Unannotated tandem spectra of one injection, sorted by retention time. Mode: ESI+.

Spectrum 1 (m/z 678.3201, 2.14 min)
147.076, 185
185.093, 220
235.085, 726
244.129, 1000
304.104, 816
322.114, 897
332.145, 684
333.148, 244
389.193, 304
407.204, 382
417.187, 573
435.197, 534
436.204, 197
678.317, 677

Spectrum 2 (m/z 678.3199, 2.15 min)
185.091, 165
235.085, 517
244.130, 1000
245.076, 167
304.103, 698
322.114, 853
332.145, 519
389.192, 241
407.203, 405
417.186, 627
418.190, 188
435.198, 641
436.203, 213
678.320, 558

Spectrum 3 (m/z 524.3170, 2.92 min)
110.074, 26
126.058, 46
129.105, 43
133.063, 33
183.153, 195
195.117, 62
199.110, 24
211.148, 131
217.123, 893
218.126, 86
244.133, 25
245.117, 24
314.177, 1000
315.179, 148

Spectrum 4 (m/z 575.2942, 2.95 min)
120.083, 395
198.128, 105
216.103, 121
217.086, 105
217.139, 616
218.142, 100
226.123, 320
234.113, 130
245.133, 409
331.168, 587
332.170, 115
428.222, 1000
429.224, 231
575.293, 256

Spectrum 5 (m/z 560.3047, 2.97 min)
86.099, 37
140.074, 37
168.070, 42
185.095, 43
199.113, 33
203.107, 433
204.110, 29
217.124, 1000
218.126, 117
229.160, 49
231.103, 491
232.105, 56
330.208, 41
344.189, 28

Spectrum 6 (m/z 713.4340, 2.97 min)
129.106, 102
198.129, 206
226.124, 938
227.126, 99
284.131, 155
339.209, 343
371.200, 67
389.212, 72
397.216, 70
469.239, 101
486.265, 1000
487.268, 215
502.260, 218
713.433, 947

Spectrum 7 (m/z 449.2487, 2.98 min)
86.099, 50
110.074, 78
120.084, 59
129.105, 92
130.053, 45
136.079, 134
143.121, 178
182.086, 80
201.126, 43
215.143, 80
233.134, 52
244.171, 43
279.140, 1000
280.142, 133

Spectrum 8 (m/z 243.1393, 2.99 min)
84.047, 1000
85.049, 50
86.098, 418
87.099, 54
107.050, 77
110.074, 118
120.084, 47
129.071, 60
130.049, 45
132.105, 292
152.110, 65
183.027, 47
197.133, 93
225.111, 52

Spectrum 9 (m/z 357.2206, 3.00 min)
84.047, 257
84.083, 382
86.099, 221
102.057, 413
115.090, 534
129.105, 1000
130.053, 208
148.063, 230
181.137, 255
183.153, 244
197.132, 222
198.128, 268
226.123, 736
334.146, 195

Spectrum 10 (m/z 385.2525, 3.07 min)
86.099, 50
110.074, 37
127.090, 534
128.092, 38
143.121, 34
155.085, 450
156.088, 36
169.137, 56
171.116, 41
215.144, 1000
216.147, 102
226.159, 41
255.140, 40
272.166, 200

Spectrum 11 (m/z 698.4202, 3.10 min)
171.116, 100
183.153, 482
211.148, 574
215.144, 101
217.123, 692
268.170, 259
294.186, 206
312.198, 1000
313.201, 149
318.172, 416
383.236, 147
482.305, 249
528.312, 523
529.314, 139

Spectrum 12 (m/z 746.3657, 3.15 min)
217.137, 579
244.169, 979
284.128, 651
285.132, 293
383.199, 407
384.201, 335
397.214, 389
496.284, 348
497.286, 465
682.365, 584
683.368, 295
743.411, 1000
744.413, 483
746.364, 972

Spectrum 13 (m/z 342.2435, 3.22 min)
86.098, 111
98.061, 51
110.073, 69
116.072, 43
120.082, 64
129.104, 47
130.063, 41
136.076, 48
183.153, 106
211.145, 62
213.091, 41
229.158, 1000
230.160, 145
323.170, 38

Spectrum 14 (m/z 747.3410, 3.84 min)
129.103, 96
147.114, 159
217.134, 80
226.156, 154
229.155, 169
232.066, 76
244.167, 1000
245.127, 73
245.169, 123
260.061, 74
326.208, 79
357.112, 375
358.114, 76
747.341, 904

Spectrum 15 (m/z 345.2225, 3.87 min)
95.061, 57
110.073, 1000
116.072, 141
166.063, 94
178.135, 361
206.132, 77
223.157, 452
224.159, 81
229.157, 80
233.141, 70
234.127, 135
251.151, 471
252.153, 81
261.133, 55

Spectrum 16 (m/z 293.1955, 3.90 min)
139.044, 96
157.054, 147
171.070, 162
175.067, 109
189.080, 97
193.124, 129
194.086, 494
212.097, 980
213.102, 164
230.108, 1000
231.112, 135
239.106, 95
248.117, 530
257.119, 118

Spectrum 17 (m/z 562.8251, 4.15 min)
120.083, 416
162.093, 568
199.109, 394
217.135, 374
227.105, 396
230.116, 1000
245.128, 624
261.162, 466
289.156, 459
337.225, 445
342.184, 538
344.185, 448
455.269, 542
456.268, 361

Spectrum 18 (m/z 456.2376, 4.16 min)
86.099, 132
110.073, 154
136.077, 1000
183.149, 146
197.128, 138
211.142, 143
229.156, 152
235.143, 308
272.234, 417
292.129, 178
395.270, 168
397.281, 283
439.202, 145
449.221, 157

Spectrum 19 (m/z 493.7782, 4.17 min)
116.073, 900
120.083, 211
136.078, 1000
155.085, 775
183.154, 423
217.137, 688
235.147, 357
240.175, 158
245.133, 583
252.138, 288
263.144, 137
337.228, 444
365.225, 247
399.210, 297

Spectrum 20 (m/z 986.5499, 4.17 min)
217.137, 66
245.132, 125
263.143, 79
337.229, 249
365.224, 554
366.227, 119
383.235, 70
480.288, 1000
481.292, 250
609.349, 145
724.413, 273
725.418, 126
871.484, 81
986.548, 613

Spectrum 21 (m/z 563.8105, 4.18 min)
129.105, 163
155.085, 351
162.094, 604
183.153, 185
213.094, 223
217.136, 417
227.104, 173
230.118, 1000
231.105, 160
245.129, 403
261.163, 507
289.160, 417
337.230, 355
342.186, 174

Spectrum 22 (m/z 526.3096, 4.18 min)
120.083, 245
144.084, 265
171.095, 1000
181.100, 529
215.143, 793
227.157, 944
267.156, 287
284.181, 284
312.175, 489
313.179, 239
395.234, 469
396.234, 238
413.225, 396
526.306, 300

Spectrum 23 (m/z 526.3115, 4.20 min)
120.082, 660
136.076, 530
155.085, 361
171.096, 626
181.102, 427
183.152, 553
215.142, 719
227.159, 1000
228.157, 377
229.159, 361
284.178, 519
312.176, 463
395.233, 838
413.225, 295

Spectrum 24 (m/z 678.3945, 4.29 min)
183.149, 790
185.107, 380
211.144, 1000
212.118, 886
217.133, 305
229.154, 753
244.129, 312
325.204, 800
326.206, 553
353.198, 842
354.200, 377
376.222, 527
563.330, 306
678.397, 308

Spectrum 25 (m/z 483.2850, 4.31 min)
110.069, 144
136.076, 1000
137.080, 163
170.044, 194
187.071, 174
204.096, 215
256.238, 803
257.244, 203
281.111, 170
381.286, 482
399.295, 188
470.369, 623
471.369, 279
481.261, 231

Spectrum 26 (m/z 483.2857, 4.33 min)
124.039, 134
136.076, 1000
170.045, 148
204.098, 159
256.238, 867
257.243, 129
263.209, 121
297.265, 122
355.268, 155
381.285, 327
399.298, 142
470.368, 513
471.375, 162
481.258, 156

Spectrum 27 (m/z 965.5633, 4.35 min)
86.099, 81
229.155, 91
244.128, 75
263.137, 132
326.206, 74
360.189, 539
361.192, 103
409.204, 85
463.327, 109
508.273, 105
961.555, 114
962.565, 66
963.600, 67
965.561, 1000

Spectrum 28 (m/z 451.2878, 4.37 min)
101.076, 168
110.070, 225
129.104, 173
170.045, 314
187.070, 217
201.122, 189
228.207, 377
239.210, 192
256.238, 1000
257.241, 293
297.264, 246
355.271, 176
381.284, 583
382.273, 218

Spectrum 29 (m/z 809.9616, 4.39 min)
126.054, 36
195.113, 52
197.127, 47
200.139, 62
228.135, 42
230.111, 39
263.138, 474
264.143, 103
360.190, 1000
361.194, 241
362.193, 42
409.242, 54
459.258, 31
638.350, 72

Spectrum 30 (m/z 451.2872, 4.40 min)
124.039, 122
170.045, 158
187.071, 184
191.147, 145
204.097, 143
216.097, 115
256.237, 1000
257.240, 199
297.264, 131
355.269, 203
381.283, 547
382.284, 208
399.293, 239
426.342, 138

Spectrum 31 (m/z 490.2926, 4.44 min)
124.039, 68
136.075, 685
159.075, 69
184.060, 112
201.086, 90
239.211, 76
256.237, 1000
257.240, 146
297.263, 70
355.269, 90
381.283, 235
399.294, 106
470.366, 304
471.369, 94

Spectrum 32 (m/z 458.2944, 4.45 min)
110.072, 156
171.148, 126
183.114, 136
191.147, 142
200.103, 193
201.086, 260
230.112, 145
241.080, 134
256.237, 1000
257.241, 228
297.264, 205
355.269, 152
381.285, 216
399.291, 187

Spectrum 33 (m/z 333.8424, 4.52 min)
107.049, 196
108.053, 50
147.044, 57
155.116, 48
181.031, 43
230.092, 41
252.811, 41
254.254, 41
256.238, 1000
257.241, 128
265.821, 40
274.070, 45
292.109, 42
298.105, 51

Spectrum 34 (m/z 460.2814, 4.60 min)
256.238, 1000
257.241, 137
360.734, 30
381.284, 30
415.757, 25
424.762, 93
425.263, 35
451.275, 29
460.282, 302

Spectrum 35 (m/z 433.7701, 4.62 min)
87.102, 323
110.072, 542
120.080, 357
133.079, 337
162.057, 391
165.138, 354
170.054, 350
188.099, 394
244.134, 337
248.132, 424
256.238, 1000
257.240, 380
297.275, 515
324.155, 397

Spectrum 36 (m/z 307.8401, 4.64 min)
84.961, 64
178.084, 72
181.099, 73
184.048, 69
192.084, 110
197.126, 94
200.098, 64
203.133, 126
229.088, 64
239.816, 92
254.256, 110
255.104, 77
256.237, 1000
257.240, 210

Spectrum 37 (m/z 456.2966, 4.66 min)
168.142, 43
185.164, 52
191.146, 44
197.128, 65
200.102, 98
201.087, 62
254.256, 85
256.237, 1000
257.240, 178
297.261, 39
363.272, 57
381.283, 341
382.286, 64
452.355, 48

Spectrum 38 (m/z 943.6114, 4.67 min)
213.158, 13
229.157, 13
232.127, 14
256.236, 34
314.169, 15
364.251, 24
382.265, 22
463.326, 15
464.330, 13
481.334, 14
545.334, 13
899.571, 18
926.583, 18
943.610, 1000

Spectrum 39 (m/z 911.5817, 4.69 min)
218.112, 7
225.121, 7
256.236, 221
257.239, 32
319.156, 7
338.204, 6
364.256, 5
656.352, 19
657.361, 6
893.572, 21
894.573, 14
911.584, 1000

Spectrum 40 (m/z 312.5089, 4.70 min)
167.058, 200
181.091, 47
184.179, 44
185.070, 134
186.077, 50
198.099, 45
207.804, 40
212.095, 41
213.067, 65
250.093, 47
254.255, 127
256.235, 1000
257.239, 188
280.091, 40

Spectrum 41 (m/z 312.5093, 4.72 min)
185.070, 45
197.126, 39
198.098, 45
199.089, 55
207.799, 65
214.215, 70
225.102, 37
239.111, 44
254.256, 90
256.236, 1000
257.238, 191
259.162, 55
273.132, 37
280.093, 40

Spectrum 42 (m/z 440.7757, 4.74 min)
168.146, 100
177.147, 80
187.071, 74
197.127, 141
198.085, 101
204.099, 99
254.258, 117
256.236, 1000
257.241, 155
280.238, 239
297.263, 109
363.271, 101
381.282, 486
382.284, 101

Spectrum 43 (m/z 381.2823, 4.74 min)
130.064, 166
133.111, 152
171.066, 142
174.056, 142
207.802, 247
208.142, 159
231.121, 187
256.237, 1000
257.240, 242
293.226, 158
298.112, 175
317.870, 158
353.160, 217
366.169, 144

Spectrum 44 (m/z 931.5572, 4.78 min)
197.130, 9
225.119, 10
256.238, 258
257.241, 51
364.259, 9
372.193, 12
676.327, 19
677.329, 7
889.554, 8
913.546, 18
914.547, 24
927.603, 10
929.603, 14
931.559, 1000

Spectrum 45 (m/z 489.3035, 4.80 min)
120.081, 252
146.095, 90
214.118, 110
215.103, 55
254.257, 55
256.237, 1000
257.242, 125
259.177, 55
284.267, 67
355.269, 79
381.282, 167
399.293, 62
458.170, 93
470.367, 172

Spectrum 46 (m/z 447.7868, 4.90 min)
168.145, 75
177.146, 80
187.072, 108
197.130, 76
216.100, 80
254.257, 104
256.237, 1000
257.242, 82
280.236, 101
284.268, 132
297.265, 75
381.285, 348
382.287, 72
445.277, 87

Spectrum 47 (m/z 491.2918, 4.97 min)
120.081, 26
256.239, 1000
257.241, 143
381.286, 29
391.742, 37
446.766, 21
455.773, 81
456.274, 40
482.286, 27
491.292, 290

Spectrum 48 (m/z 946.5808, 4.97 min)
239.137, 26
256.239, 570
257.242, 102
305.143, 13
364.260, 13
386.206, 13
452.220, 13
459.330, 13
477.343, 22
690.344, 26
691.347, 21
927.564, 53
928.569, 30
946.581, 1000

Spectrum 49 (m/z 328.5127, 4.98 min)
103.054, 60
120.079, 73
125.004, 52
125.072, 64
184.180, 100
187.081, 68
242.049, 62
244.108, 56
249.105, 57
254.258, 111
256.238, 1000
257.242, 178
284.268, 92
285.104, 57

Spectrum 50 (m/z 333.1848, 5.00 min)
91.051, 134
120.083, 120
170.165, 149
197.132, 127
211.150, 105
226.086, 162
248.239, 160
250.093, 152
254.261, 117
256.239, 1000
257.244, 181
258.111, 128
296.260, 115
317.062, 110

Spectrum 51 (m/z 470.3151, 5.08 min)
182.159, 89
185.165, 89
197.128, 111
200.104, 120
201.085, 123
205.165, 84
241.081, 103
256.239, 343
282.291, 101
284.269, 1000
285.269, 188
381.282, 68
409.317, 332
410.320, 81

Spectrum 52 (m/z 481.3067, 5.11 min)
256.239, 48
270.254, 46
284.270, 1000
285.274, 260
381.759, 48
409.321, 49
435.221, 36
436.781, 46
437.280, 40
445.787, 103
446.289, 44
472.300, 50
479.249, 45
481.307, 372

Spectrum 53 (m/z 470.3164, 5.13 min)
86.097, 66
185.165, 77
200.104, 132
201.090, 59
205.162, 70
211.144, 71
241.082, 65
282.289, 120
284.270, 1000
285.273, 166
325.296, 66
391.305, 65
409.317, 381
410.322, 92

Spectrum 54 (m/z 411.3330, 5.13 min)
110.071, 73
115.088, 900
116.090, 109
120.082, 72
127.085, 64
172.110, 255
196.105, 58
198.222, 1000
199.226, 229
214.118, 92
228.201, 54
266.129, 57
268.109, 73
411.337, 80

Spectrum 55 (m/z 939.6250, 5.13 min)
156.840, 29
284.270, 351
285.267, 49
449.257, 30
458.907, 30
474.101, 31
505.370, 35
531.323, 32
537.245, 46
621.441, 34
656.354, 54
657.355, 35
921.607, 38
939.624, 1000

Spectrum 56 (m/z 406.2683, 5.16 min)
92.063, 21
116.082, 24
144.119, 20
169.110, 22
188.065, 20
233.193, 28
245.009, 24
246.122, 79
261.101, 21
264.135, 159
269.099, 23
316.075, 21
371.143, 25
406.267, 1000

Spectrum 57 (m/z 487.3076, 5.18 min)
120.081, 354
191.166, 101
197.130, 157
200.101, 160
201.088, 81
205.162, 80
282.291, 136
284.270, 1000
285.271, 166
325.297, 121
391.305, 95
409.318, 354
410.322, 96
480.388, 98

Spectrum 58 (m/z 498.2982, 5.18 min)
129.102, 81
256.241, 67
284.270, 1000
285.271, 296
286.275, 83
339.214, 69
376.249, 66
409.310, 98
440.768, 119
454.270, 84
462.779, 151
489.292, 110
495.229, 106
498.300, 369

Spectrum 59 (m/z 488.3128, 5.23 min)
120.080, 44
169.135, 36
256.238, 39
284.269, 1000
285.274, 218
357.765, 32
388.761, 38
443.791, 48
452.795, 92
453.296, 98
466.306, 49
479.308, 62
479.807, 32
488.314, 396

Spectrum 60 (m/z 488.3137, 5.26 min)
95.086, 51
120.081, 97
256.238, 50
282.290, 43
284.269, 1000
285.272, 187
357.763, 43
388.767, 48
409.319, 78
430.281, 46
443.789, 46
452.797, 88
479.304, 54
488.311, 281

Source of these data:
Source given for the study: environmental samples
MS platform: maXis
Preparation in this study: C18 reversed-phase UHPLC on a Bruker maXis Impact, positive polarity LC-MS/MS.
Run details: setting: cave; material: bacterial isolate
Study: Cave Bacteria Metabolic Profiling
